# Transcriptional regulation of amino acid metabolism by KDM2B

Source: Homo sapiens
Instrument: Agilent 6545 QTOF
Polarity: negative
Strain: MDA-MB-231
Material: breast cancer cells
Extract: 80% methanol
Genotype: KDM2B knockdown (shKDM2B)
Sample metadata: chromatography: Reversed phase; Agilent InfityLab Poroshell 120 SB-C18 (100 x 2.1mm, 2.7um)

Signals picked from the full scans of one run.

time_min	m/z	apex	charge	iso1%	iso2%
16.43	247.028	1.5e5	-	-	-
16.43	355.195	5.3e4	-	-	-
16.45	331.046	4.4e4	-	-	-
16.46	317.234	5.4e4	-	-	-
16.46	429.018	4.3e4	-	-	-
16.47	297.153	2.2e5	1	17	-
16.47	379.216	5.2e4	-	-	-
16.47	252.967	5.0e4	-	-	-
16.48	311.223	1.9e5	1	21	-
16.48	289.194	7.4e4	-	-	-
16.48	333.081	5.1e4	-	-	-
16.49	403.307	6.7e4	1	31	-
16.50	315.218	1.3e5	-	-	-
16.52	255.196	2.3e5	1	15	-
16.52	483.109	2.0e5	1	32	-
16.52	283.228	1.7e5	1	16	-
16.53	417.210	1.0e5	-	-	-
16.53	313.158	8.7e4	-	-	-
16.54	299.223	3.3e5	1	16	-
16.54	297.244	2.0e5	-	-	-
16.55	128.996	5.0e4	-	-	-
16.56	437.292	6.0e4	1	34	-
16.58	543.146	6.3e4	1	31	-
16.59	327.254	7.7e4	1	21	-
16.59	343.213	4.7e4	-	-	-
16.59	546.127	4.6e4	-	-	-
16.60	512.300	6.5e4	-	-	-
16.60	317.234	4.5e4	-	-	-
16.62	485.140	1.2e5	1	37	-
16.62	397.139	9.2e4	1	25	-
16.63	207.836	1.0e5	-	-	-
16.63	205.839	1.0e5	-	-	-
16.63	539.108	8.1e4	-	-	-
16.63	281.249	5.4e4	-	-	-
16.63	395.014	4.4e4	-	-	-
16.64	549.135	4.6e4	-	-	-
16.65	349.013	5.1e4	-	-	-
16.67	593.162	1.4e5	1	47	-
16.67	325.275	9.5e4	1	22	-
16.67	371.244	5.2e4	-	-	-
